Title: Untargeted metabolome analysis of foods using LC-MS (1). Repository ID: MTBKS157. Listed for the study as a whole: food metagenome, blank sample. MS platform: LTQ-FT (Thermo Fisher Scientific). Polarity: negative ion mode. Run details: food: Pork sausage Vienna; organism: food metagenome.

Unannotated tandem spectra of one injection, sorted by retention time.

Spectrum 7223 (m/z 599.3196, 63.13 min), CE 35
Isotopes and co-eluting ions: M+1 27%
peaks <- data.frame(mz = c(223.1195, 241.0932, 242.0769, 283.3177, 284.3211, 315.0839, 316.1266, 419.2971, 420.3942, 554.2466, 556.2508, 564.0941),
  intensity = c(40, 397, 22, 999, 200, 389, 39, 422, 76, 21, 13, 10))

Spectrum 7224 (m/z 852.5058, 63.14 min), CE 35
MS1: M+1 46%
peaks <- data.frame(mz = c(480.1356, 623.2109, 629.5844, 669.4934, 729.0312, 731.5075, 765.1415, 776.1508, 781.5234, 793.5425, 808.3095, 809.3199, 833.9455, 835.6783),
  intensity = c(16, 26, 28, 43, 17, 30, 17, 16, 67, 999, 36, 20, 70, 28))

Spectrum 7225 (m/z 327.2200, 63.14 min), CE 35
peaks <- data.frame(mz = c(171.0649, 180.0045, 197.1691, 199.0139, 201.1257, 211.1185, 223.1950, 239.1309, 265.2721, 273.2582, 283.2964, 291.1680, 309.3638, 313.2186),
  intensity = c(274, 97, 145, 88, 273, 189, 122, 79, 128, 81, 233, 456, 999, 115))

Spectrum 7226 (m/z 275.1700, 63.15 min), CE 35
peaks <- data.frame(mz = c(231.1747, 247.0438, 257.2643, 259.2967),
  intensity = c(22, 16, 999, 22))

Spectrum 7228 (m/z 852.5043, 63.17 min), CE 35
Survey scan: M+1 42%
peaks <- data.frame(mz = c(420.2592, 669.5992, 701.4917, 713.6909, 733.7599, 772.8682, 781.2927, 790.7748, 793.4371, 797.6383, 834.7283, 836.0032),
  intensity = c(11, 60, 70, 67, 35, 16, 52, 15, 999, 28, 22, 42))

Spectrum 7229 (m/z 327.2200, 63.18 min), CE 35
peaks <- data.frame(mz = c(171.0816, 176.0989, 201.1022, 225.1440, 227.2297, 229.1141, 265.1559, 267.2213, 273.2941, 283.1650, 291.3262, 299.1260, 309.2522, 312.2415),
  intensity = c(362, 104, 177, 84, 99, 117, 242, 222, 126, 265, 681, 97, 999, 515))

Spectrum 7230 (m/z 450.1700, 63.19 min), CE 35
peaks <- data.frame(mz = c(352.2025, 379.1579, 387.3738, 388.4566, 404.1758, 405.2658, 406.2791, 407.3564, 413.4600, 414.3168, 431.8792, 432.7211, 435.3015, 436.2366),
  intensity = c(59, 45, 95, 50, 46, 92, 999, 78, 43, 121, 153, 137, 82, 50))

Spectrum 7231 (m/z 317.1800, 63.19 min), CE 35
peaks <- data.frame(mz = c(255.0691, 257.1205, 259.0643, 270.9449, 273.2042, 281.2668, 281.9819, 283.1893, 288.2323, 299.2943),
  intensity = c(24, 12, 11, 13, 32, 258, 12, 36, 11, 999))

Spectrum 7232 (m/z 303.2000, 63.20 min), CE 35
peaks <- data.frame(mz = c(165.0456, 215.2097, 229.0780, 241.1797, 285.2316, 287.3392, 288.2507),
  intensity = c(19, 11, 19, 31, 999, 28, 16))

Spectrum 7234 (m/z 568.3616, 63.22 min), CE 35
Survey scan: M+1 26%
peaks <- data.frame(mz = c(508.3760),
  intensity = c(999))

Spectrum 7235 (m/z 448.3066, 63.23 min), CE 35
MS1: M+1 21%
peaks <- data.frame(mz = c(255.0206, 294.2562, 373.8922, 386.4696, 390.2666, 402.1427, 404.4113, 405.3914, 410.0191, 412.1169, 412.8352, 429.8009, 430.4411, 434.2820),
  intensity = c(222, 129, 163, 705, 178, 251, 999, 245, 162, 593, 94, 200, 157, 268))

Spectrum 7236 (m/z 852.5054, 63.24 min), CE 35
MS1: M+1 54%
peaks <- data.frame(mz = c(599.4483, 669.9280, 673.2202, 701.4326, 702.0488, 713.5588, 742.6725, 779.9482, 781.5887, 785.5849, 792.3330, 793.5666, 833.0739),
  intensity = c(20, 11, 20, 42, 19, 28, 17, 22, 33, 12, 46, 999, 16))

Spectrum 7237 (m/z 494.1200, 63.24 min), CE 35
peaks <- data.frame(mz = c(289.9323, 363.2839, 419.4382, 436.7240, 448.8112, 449.6949, 456.2082, 457.2840, 458.2525, 462.3466, 476.2638, 478.4010, 479.1976, 480.3944),
  intensity = c(48, 48, 40, 57, 53, 88, 989, 237, 999, 70, 67, 133, 37, 46))

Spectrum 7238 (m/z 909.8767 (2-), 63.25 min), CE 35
peaks <- data.frame(mz = c(307.5146, 688.8544, 733.8300, 791.6827, 818.1927, 845.8989, 865.7523, 880.3156, 891.3878, 893.4459, 1320.6199, 1496.8492, 1513.7152, 1514.6678),
  intensity = c(53, 61, 60, 391, 52, 78, 75, 78, 122, 126, 74, 75, 695, 999))

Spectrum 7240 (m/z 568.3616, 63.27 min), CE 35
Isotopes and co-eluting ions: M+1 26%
peaks <- data.frame(mz = c(508.3969),
  intensity = c(999))

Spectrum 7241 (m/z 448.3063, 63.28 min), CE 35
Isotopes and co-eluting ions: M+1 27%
peaks <- data.frame(mz = c(278.8578, 283.0751, 299.3358, 311.1569, 373.1037, 386.3644, 402.0012, 404.4284, 412.1386, 413.0154, 419.3427, 431.1592, 433.0500, 434.4889),
  intensity = c(124, 105, 133, 128, 126, 456, 189, 572, 999, 300, 110, 315, 121, 530))

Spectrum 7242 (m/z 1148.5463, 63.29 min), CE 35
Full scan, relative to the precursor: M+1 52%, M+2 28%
peaks <- data.frame(mz = c(460.3024, 622.6321, 841.4373, 934.6299, 996.0925, 1104.6731, 1130.5813),
  intensity = c(13, 43, 999, 42, 11, 60, 201))

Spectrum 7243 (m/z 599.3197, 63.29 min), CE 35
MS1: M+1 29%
peaks <- data.frame(mz = c(223.0215, 240.9931, 242.0239, 283.2892, 284.3354, 315.0658, 316.0470, 418.3353, 419.4086, 420.3139, 421.4141, 554.8530, 571.3024, 577.8654),
  intensity = c(50, 340, 168, 559, 999, 407, 241, 37, 188, 574, 72, 53, 52, 38))

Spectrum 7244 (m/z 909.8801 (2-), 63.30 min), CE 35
peaks <- data.frame(mz = c(306.2231, 584.0281, 720.0357, 791.8847, 873.8097, 888.1379, 1206.6180, 1207.9465, 1233.4565, 1495.4762, 1513.5837, 1514.5897, 1515.5400, 1726.8923),
  intensity = c(123, 58, 74, 129, 86, 145, 65, 61, 60, 124, 919, 999, 283, 60))

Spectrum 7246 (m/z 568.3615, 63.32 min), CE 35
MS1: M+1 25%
peaks <- data.frame(mz = c(508.4012),
  intensity = c(999))

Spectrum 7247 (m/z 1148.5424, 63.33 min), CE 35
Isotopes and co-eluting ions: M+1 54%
peaks <- data.frame(mz = c(457.2332, 622.3884, 826.8109, 841.5784, 911.4752, 934.5706, 1006.4492, 1054.6528, 1104.4009, 1129.7520, 1130.3602),
  intensity = c(13, 155, 10, 999, 35, 26, 12, 29, 44, 19, 105))

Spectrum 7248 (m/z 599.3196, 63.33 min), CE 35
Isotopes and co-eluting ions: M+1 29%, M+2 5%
peaks <- data.frame(mz = c(241.0221, 241.9981, 283.3495, 284.3499, 285.2791, 315.1068, 316.2137, 412.3166, 419.3051, 420.3343, 421.3354, 557.5056, 564.3182, 583.2301),
  intensity = c(349, 99, 519, 999, 141, 374, 220, 32, 231, 515, 97, 46, 31, 58))

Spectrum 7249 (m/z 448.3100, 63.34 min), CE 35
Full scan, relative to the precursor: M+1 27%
peaks <- data.frame(mz = c(164.8488, 269.0863, 359.9645, 375.1214, 390.9648, 403.1694, 404.3428, 410.2299, 412.1829, 413.4575, 430.0065, 431.0747, 433.1732, 434.3482),
  intensity = c(197, 136, 215, 271, 196, 525, 175, 164, 999, 120, 251, 149, 313, 302))

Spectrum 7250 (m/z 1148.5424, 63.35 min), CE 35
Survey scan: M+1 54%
peaks <- data.frame(mz = c(622.4579, 623.5875, 841.4526, 842.4415, 885.5383, 934.4252, 935.5365, 1055.4998, 1102.8459, 1104.7227, 1105.6321, 1130.7334, 1131.3977, 1135.0432),
  intensity = c(107, 15, 999, 607, 25, 75, 20, 35, 27, 41, 35, 97, 60, 30))

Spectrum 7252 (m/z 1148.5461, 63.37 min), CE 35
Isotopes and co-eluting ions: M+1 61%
peaks <- data.frame(mz = c(556.7297, 622.4635, 642.9963, 841.5325, 867.4633, 934.4194, 955.2423, 1084.8242, 1090.5098, 1104.5250, 1111.0737, 1130.5281),
  intensity = c(15, 78, 14, 999, 39, 31, 14, 12, 11, 34, 11, 125))

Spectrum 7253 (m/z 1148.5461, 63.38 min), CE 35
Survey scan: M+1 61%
peaks <- data.frame(mz = c(382.2554, 622.4865, 623.5598, 841.5144, 842.5155, 911.4177, 934.4902, 935.5746, 1028.4861, 1055.2479, 1104.3337, 1105.4454, 1130.4915, 1131.4114),
  intensity = c(42, 48, 32, 999, 499, 37, 40, 29, 27, 15, 15, 15, 184, 43))

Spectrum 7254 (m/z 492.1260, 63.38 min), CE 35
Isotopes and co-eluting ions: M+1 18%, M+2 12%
peaks <- data.frame(mz = c(203.1109, 345.1137, 403.3101, 418.2333, 433.1087, 445.2969, 446.3566, 448.4105, 454.2182, 455.1998, 456.2481, 457.2491, 474.1875, 477.0878),
  intensity = c(11, 29, 53, 19, 11, 94, 40, 46, 494, 238, 999, 16, 19, 12))

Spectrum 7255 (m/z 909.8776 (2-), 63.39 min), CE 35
peaks <- data.frame(mz = c(306.1870, 756.7272, 767.6100, 791.5665, 888.1746, 890.1064, 891.4497, 930.5635, 1207.2345, 1300.4198, 1495.6119, 1513.5548, 1514.5494, 1618.9353),
  intensity = c(195, 288, 99, 502, 507, 160, 124, 190, 252, 158, 152, 999, 901, 94))

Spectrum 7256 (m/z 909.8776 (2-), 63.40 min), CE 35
peaks <- data.frame(mz = c(306.1423, 706.1758, 791.9801, 809.0314, 864.6536, 887.9767, 888.9589, 1207.6638, 1471.3693, 1495.2389, 1513.5176, 1514.6332, 1515.5026, 1582.9900),
  intensity = c(283, 183, 108, 135, 112, 311, 350, 275, 117, 113, 999, 843, 126, 129))

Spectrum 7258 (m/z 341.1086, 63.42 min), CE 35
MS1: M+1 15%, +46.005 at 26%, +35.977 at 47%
peaks <- data.frame(mz = c(100.9939, 112.8898, 119.0005, 142.9381, 160.9805, 179.0423, 262.9448, 280.8589, 297.1453, 305.1418, 322.2635, 323.2356, 325.2911, 326.1497),
  intensity = c(147, 161, 225, 178, 172, 999, 72, 86, 380, 103, 155, 904, 155, 234))
